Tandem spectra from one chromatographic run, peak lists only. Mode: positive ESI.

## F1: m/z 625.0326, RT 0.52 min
large (30-100%): 622.029
medium (10-30%): 623.032, 540.006
small (0-10%): 558.016, 477.990, 475.995, 455.989, 393.972

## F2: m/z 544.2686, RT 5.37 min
large (30-100%): 544.269
small (0-10%): 542.257, 184.075, 104.107

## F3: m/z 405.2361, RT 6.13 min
large (30-100%): 405.234
medium (10-30%): 373.211, 122.979
small (0-10%): 184.074, 135.117

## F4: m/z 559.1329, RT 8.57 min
large (30-100%): 559.132
medium (10-30%): 184.890
small (0-10%): 487.440, 486.430, 420.386

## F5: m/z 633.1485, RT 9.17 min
large (30-100%): 633.150
small (0-10%): 455.256, 357.075, 287.005, 226.953

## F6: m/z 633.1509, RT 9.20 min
large (30-100%): 633.150
small (0-10%): 244.847, 223.066, 184.074

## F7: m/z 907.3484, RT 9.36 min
large (30-100%): 907.351

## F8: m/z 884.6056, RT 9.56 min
large (30-100%): 884.609
small (0-10%): 284.814

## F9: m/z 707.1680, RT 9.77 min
large (30-100%): 707.168
small (0-10%): 216.922, 200.952, 184.075

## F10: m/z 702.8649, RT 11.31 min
large (30-100%): 226.951, 158.965
medium (10-30%): 362.926, 90.978
small (0-10%): 699.527, 549.488, 430.909, 294.940, 227.958, 200.953, 162.048

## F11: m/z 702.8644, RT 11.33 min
large (30-100%): 226.952
medium (10-30%): 362.928, 158.965, 90.977
small (0-10%): 699.513, 549.487, 430.910, 294.939, 227.957, 200.950

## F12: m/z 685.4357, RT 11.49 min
large (30-100%): 685.436

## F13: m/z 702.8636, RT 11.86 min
large (30-100%): 226.953
medium (10-30%): 362.926, 158.964
small (0-10%): 449.298, 447.308, 430.915, 298.026, 294.939, 227.956, 200.956, 160.035, 90.977

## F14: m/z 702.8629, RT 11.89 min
large (30-100%): 226.952
medium (10-30%): 362.928, 158.964
small (0-10%): 571.473, 549.483, 449.291, 447.311, 430.915, 294.942, 227.957, 162.049, 153.054, 90.978

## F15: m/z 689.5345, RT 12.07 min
large (30-100%): 689.534
medium (10-30%): 686.438, 461.324, 433.292, 226.953, 158.964
small (0-10%): 687.458, 545.467, 524.473, 523.478, 439.347, 239.238, 216.924, 167.067, 95.086

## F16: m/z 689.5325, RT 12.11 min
large (30-100%): 689.533
medium (10-30%): 167.068
small (0-10%): 687.452, 687.139, 686.791, 686.438, 545.453, 524.473, 523.471, 463.341, 462.332, 461.323, 439.350, 434.303, 433.295, 411.309, 226.953, 211.204, 158.964

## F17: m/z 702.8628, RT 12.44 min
large (30-100%): 226.952
medium (10-30%): 362.926, 158.965
small (0-10%): 430.914, 294.939, 227.956, 90.977

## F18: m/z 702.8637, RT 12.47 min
large (30-100%): 226.952
medium (10-30%): 362.925, 158.965
small (0-10%): 430.914, 294.939, 227.954, 90.977

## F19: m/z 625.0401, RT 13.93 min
large (30-100%): 622.029
medium (10-30%): 623.032, 540.006
small (0-10%): 558.016, 477.989, 475.994, 455.987, 393.971

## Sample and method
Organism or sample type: Kyphosus
Mass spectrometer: maXis
Sample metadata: method: polar C18, ESI positive, DDA, maXis HD; gut section: pyloric caeca; material: gut digesta; extract: 50% MeOH/H2O
Data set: Fishgut Samples from Kona June 2019
Repository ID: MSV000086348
